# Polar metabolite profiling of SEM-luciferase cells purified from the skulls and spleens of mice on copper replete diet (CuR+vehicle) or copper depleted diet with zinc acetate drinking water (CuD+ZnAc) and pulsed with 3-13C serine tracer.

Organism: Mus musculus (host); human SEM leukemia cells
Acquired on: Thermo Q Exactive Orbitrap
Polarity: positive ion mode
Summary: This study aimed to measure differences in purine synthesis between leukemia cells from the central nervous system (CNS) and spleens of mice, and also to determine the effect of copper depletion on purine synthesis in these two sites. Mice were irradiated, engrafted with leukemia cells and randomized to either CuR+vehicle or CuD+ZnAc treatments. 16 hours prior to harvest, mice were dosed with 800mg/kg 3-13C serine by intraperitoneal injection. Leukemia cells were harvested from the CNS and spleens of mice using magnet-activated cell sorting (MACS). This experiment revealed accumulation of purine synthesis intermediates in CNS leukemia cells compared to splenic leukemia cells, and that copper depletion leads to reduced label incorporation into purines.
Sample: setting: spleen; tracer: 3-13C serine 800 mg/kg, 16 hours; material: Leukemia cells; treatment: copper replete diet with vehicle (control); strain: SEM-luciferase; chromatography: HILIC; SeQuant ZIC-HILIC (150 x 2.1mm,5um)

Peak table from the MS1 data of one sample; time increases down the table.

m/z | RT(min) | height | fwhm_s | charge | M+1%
73.076 | 4.82 | 2.4e5 | 8 | - | -
195.122 | 4.84 | 5.9e5 | 49 | - | -
255.037 | 4.84 | 2.4e5 | 8 | - | -
233.153 | 4.84 | 2.2e5 | 21 | - | -
796.510 | 4.84 | 1.9e5 | 10 | - | -
190.076 | 4.84 | 1.6e5 | 6 | - | -
113.071 | 4.84 | 1.6e5 | 8 | - | -
118.095 | 4.86 | 6.3e5 | 13 | - | -
112.086 | 4.86 | 5.1e5 | 9 | - | -
122.071 | 4.86 | 4.2e5 | 9 | - | -
150.050 | 4.86 | 3.5e5 | 7 | - | -
577.380 | 4.86 | 3.1e5 | 65 | - | -
136.086 | 4.86 | 2.4e5 | 9 | - | -
117.085 | 4.86 | 2.3e5 | 16 | - | -
468.360 | 4.86 | 2.2e5 | 133 | - | -
111.055 | 4.86 | 2.1e5 | 21 | - | -
112.075 | 4.86 | 2.1e5 | 38 | - | -
269.203 | 4.86 | 1.8e5 | 8 | - | -
118.066 | 4.88 | 1.1e6 | 11 | - | -
129.104 | 4.88 | 4.5e5 | 16 | - | -
281.130 | 4.88 | 3.0e5 | 38 | - | -
184.063 | 4.88 | 2.1e5 | 7 | - | -
106.048 | 4.88 | 2.1e5 | 23 | - | -
256.221 | 4.88 | 2.1e5 | 30 | - | -
119.068 | 4.88 | 1.9e5 | 15 | - | -
203.061 | 4.88 | 1.7e5 | 16 | - | -
103.054 | 4.88 | 1.7e5 | 13 | - | -
150.063 | 4.90 | 3.9e5 | 22 | - | -
157.133 | 4.90 | 3.0e5 | 22 | - | -
350.310 | 4.90 | 2.9e5 | 56 | - | -
202.107 | 4.90 | 2.6e5 | 10 | - | -
489.332 | 4.90 | 2.4e5 | 42 | - | -
154.049 | 4.90 | 2.4e5 | 10 | - | -
160.094 | 4.90 | 2.3e5 | 22 | - | -
163.132 | 4.90 | 1.9e5 | 15 | - | -
184.073 | 4.90 | 1.9e5 | 24 | - | -
227.076 | 4.90 | 1.8e5 | 13 | - | -
175.147 | 4.90 | 1.7e5 | 62 | - | -
91.713 | 4.90 | 1.5e5 | 13 | - | -
145.049 | 4.90 | 1.4e5 | 9 | - | -
188.001 | 4.90 | 1.4e5 | 11 | - | -
118.121 | 4.92 | 1.3e6 | 25 | - | -
132.080 | 4.92 | 7.5e5 | 24 | - | -
170.059 | 4.92 | 6.7e5 | 23 | - | -
237.192 | 4.92 | 6.3e5 | 52 | - | -
81.044 | 4.92 | 5.9e5 | 77 | - | -
130.064 | 4.92 | 3.2e5 | 15 | - | -
160.075 | 4.92 | 2.4e5 | 13 | - | -
380.318 | 4.92 | 2.3e5 | 36 | - | -
370.312 | 4.92 | 1.5e5 | 20 | - | -
87.510 | 4.92 | 1.2e5 | 10 | - | -
88.075 | 4.94 | 1.7e6 | 17 | - | -
216.131 | 4.94 | 1.3e6 | 22 | - | -
150.051 | 4.94 | 5.1e5 | 19 | - | -
845.411 | 4.94 | 4.1e5 | 52 | - | -
601.035 | 4.94 | 3.6e5 | 19 | - | -
143.072 | 4.94 | 3.4e5 | 22 | - | -
173.091 | 4.94 | 2.6e5 | 15 | - | -
151.096 | 4.94 | 2.0e5 | 25 | - | -
811.636 | 4.94 | 2.0e5 | 22 | - | -
182.080 | 4.94 | 1.8e5 | 9 | - | -
815.435 | 4.94 | 1.8e5 | 64 | - | -
796.553 | 4.94 | 1.5e5 | 10 | - | -
205.117 | 4.94 | 1.5e5 | 19 | - | -
556.408 | 4.94 | 1.4e5 | 7 | - | -
180.101 | 4.94 | 1.2e5 | 55 | - | -
109.063 | 4.96 | 6.5e5 | 21 | - | -
151.057 | 4.96 | 6.0e5 | 21 | - | -
189.066 | 4.96 | 2.5e5 | 21 | - | -
200.183 | 4.96 | 1.9e5 | 31 | - | -
158.083 | 4.96 | 1.5e5 | 11 | - | -
144.080 | 4.98 | 1.5e6 | 23 | - | -
199.107 | 4.98 | 1.5e6 | 19 | - | -
118.065 | 4.98 | 1.3e6 | 20 | - | -
158.067 | 4.98 | 6.4e5 | 23 | - | -
145.083 | 4.98 | 3.1e5 | 15 | - | -
206.093 | 4.98 | 2.7e5 | 23 | - | -
179.063 | 4.98 | 2.3e5 | 70 | - | -
87.026 | 4.98 | 2.2e5 | 23 | - | -
633.007 | 4.98 | 1.9e5 | 17 | - | -
255.201 | 4.98 | 1.9e5 | 30 | - | -
140.044 | 4.98 | 1.9e5 | 18 | - | -
451.911 | 4.98 | 1.8e5 | 24 | - | -
748.582 | 4.98 | 1.7e5 | 16 | - | -
812.473 | 4.98 | 1.7e5 | 5 | - | -
262.157 | 4.98 | 1.5e5 | 14 | - | -
461.181 | 4.98 | 1.5e5 | 16 | - | -
750.511 | 4.98 | 1.3e5 | 9 | - | -
127.072 | 4.98 | 1.2e5 | 8 | - | -
155.068 | 5.00 | 5.2e5 | 22 | - | -
166.052 | 5.00 | 4.7e5 | 21 | - | -
237.101 | 5.00 | 4.2e5 | 26 | - | -
204.111 | 5.00 | 3.6e5 | 24 | - | -
151.055 | 5.00 | 3.3e5 | 14 | - | -
512.383 | 5.00 | 2.5e5 | 46 | - | -
362.141 | 5.00 | 1.5e5 | 16 | - | -
294.106 | 5.00 | 1.5e5 | 22 | - | -
757.525 | 5.00 | 1.3e5 | 9 | - | -
215.128 | 5.00 | 1.3e5 | 7 | - | -
105.036 | 5.00 | 1.1e5 | 9 | - | -
577.968 | 5.01 | 2.0e5 | 15 | - | -
261.061 | 5.01 | 1.9e5 | 39 | - | -
718.541 | 5.01 | 1.9e5 | 30 | - | -
368.406 | 5.01 | 1.7e5 | 42 | - | -
188.063 | 5.03 | 3.2e5 | 17 | - | -
142.064 | 5.03 | 2.6e5 | 16 | - | -
324.276 | 5.03 | 1.9e5 | 9 | - | -
208.168 | 5.03 | 1.6e5 | 53 | - | -
150.008 | 5.03 | 1.6e5 | 18 | - | -
242.170 | 5.03 | 1.3e5 | 8 | - | -
721.559 | 5.03 | 1.3e5 | 8 | - | -
87.510 | 5.03 | 1.2e5 | 11 | - | -
90.066 | 5.03 | 1.1e5 | 10 | - | -
117.057 | 5.05 | 2.9e5 | 26 | - | -
136.039 | 5.05 | 2.7e5 | 64 | - | -
198.148 | 5.05 | 1.9e5 | 21 | - | -
366.281 | 5.05 | 1.9e5 | 16 | - | -
736.543 | 5.05 | 1.8e5 | 15 | - | -
420.296 | 5.05 | 1.3e5 | 13 | - | -
84.620 | 5.05 | 1.1e5 | 17 | - | -
105.056 | 5.07 | 2.2e5 | 21 | - | -
245.188 | 5.07 | 2.2e5 | 13 | - | -
149.059 | 5.07 | 1.9e5 | 37 | - | -
774.568 | 5.07 | 1.9e5 | 10 | - | -
310.099 | 5.07 | 1.8e5 | 22 | - | -
421.313 | 5.07 | 1.6e5 | 14 | - | -
516.004 | 5.07 | 1.5e5 | 30 | - | -
445.152 | 5.07 | 1.5e5 | 17 | - | -
290.259 | 5.07 | 1.5e5 | 77 | - | -
156.065 | 5.07 | 1.5e5 | 41 | - | -
203.061 | 5.07 | 1.5e5 | 16 | - | -
345.071 | 5.07 | 1.4e5 | 36 | - | -
283.181 | 5.07 | 1.4e5 | 16 | - | -
333.286 | 5.07 | 1.2e5 | 8 | - | -
328.991 | 5.07 | 1.2e5 | 31 | - | -
219.139 | 5.07 | 1.1e5 | 14 | - | -
115.054 | 5.09 | 2.0e5 | 18 | - | -
702.504 | 5.09 | 1.7e5 | 39 | - | -
242.207 | 5.09 | 1.1e5 | 29 | - | -
858.402 | 5.11 | 2.6e5 | 28 | 1 | 55
439.357 | 5.11 | 1.7e5 | 41 | - | -
150.112 | 5.11 | 1.6e5 | 58 | - | -
269.203 | 5.11 | 1.4e5 | 48 | - | -
736.509 | 5.11 | 1.3e5 | 25 | - | -
678.444 | 5.11 | 1.3e5 | 8 | - | -
299.150 | 5.11 | 1.2e5 | 9 | - | -
84.284 | 5.11 | 1.1e5 | 7 | - | -
115.050 | 5.11 | 1.0e5 | 13 | - | -
204.131 | 5.13 | 5.3e5 | 30 | - | -
72.050 | 5.13 | 1.5e5 | 44 | - | -
184.096 | 5.13 | 1.3e5 | 14 | - | -
476.277 | 5.13 | 1.3e5 | 6 | - | -
773.592 | 5.13 | 1.2e5 | 23 | - | -
139.050 | 5.13 | 1.2e5 | 9 | - | -
126.054 | 5.13 | 1.2e5 | 54 | - | -
357.233 | 5.13 | 1.2e5 | 13 | - | -
152.070 | 5.15 | 1.6e5 | 17 | - | -
210.110 | 5.15 | 1.4e5 | 11 | - | -
527.401 | 5.15 | 1.3e5 | 10 | - | -
148.042 | 5.15 | 1.2e5 | 6 | - | -
131.085 | 5.15 | 1.2e5 | 10 | - | -
356.263 | 5.15 | 1.2e5 | 17 | - | -
138.054 | 5.17 | 1.2e6 | 21 | - | -
133.079 | 5.17 | 1.6e5 | 16 | - | -
199.143 | 5.17 | 1.4e5 | 11 | - | -
186.148 | 5.17 | 1.1e5 | 15 | - | -
142.086 | 5.17 | 1.0e5 | 9 | - | -
163.132 | 5.19 | 1.2e5 | 20 | - | -
155.106 | 5.21 | 1.1e5 | 7 | - | -
157.169 | 5.24 | 5.5e5 | 30 | - | -
144.065 | 5.24 | 3.0e5 | 39 | - | -
130.061 | 5.24 | 1.7e5 | 38 | - | -
421.312 | 5.24 | 1.6e5 | 12 | - | -
350.289 | 5.24 | 1.4e5 | 35 | - | -
216.193 | 5.24 | 1.4e5 | 16 | - | -
244.073 | 5.24 | 1.4e5 | 41 | - | -
770.532 | 5.24 | 1.3e5 | 16 | - | -
72.050 | 5.24 | 1.3e5 | 29 | - | -
283.069 | 5.24 | 1.1e5 | 29 | - | -
231.093 | 5.24 | 1.1e5 | 13 | - | -
815.601 | 5.24 | 1.0e5 | 8 | - | -
186.075 | 5.26 | 5.2e5 | 28 | - | -
431.359 | 5.26 | 2.0e5 | 66 | - | -
445.310 | 5.26 | 1.3e5 | 8 | - | -
189.086 | 5.26 | 1.2e5 | 41 | - | -
413.371 | 5.26 | 1.2e5 | 44 | - | -
242.170 | 5.26 | 1.2e5 | 18 | - | -
112.050 | 5.28 | 1.4e6 | 22 | - | -
204.085 | 5.28 | 1.1e6 | 25 | - | -
244.087 | 5.28 | 8.0e5 | 17 | - | -
224.110 | 5.28 | 6.1e5 | 23 | - | -
185.091 | 5.28 | 4.8e5 | 12 | - | -
119.083 | 5.28 | 4.6e5 | 16 | - | -
112.086 | 5.28 | 2.6e5 | 13 | - | -
189.122 | 5.28 | 2.3e5 | 20 | - | -
90.055 | 5.28 | 2.0e5 | 39 | - | -
371.210 | 5.28 | 1.8e5 | 43 | - | -
227.099 | 5.28 | 1.8e5 | 43 | - | -
261.123 | 5.28 | 1.7e5 | 60 | - | -
134.081 | 5.28 | 1.7e5 | 23 | - | -
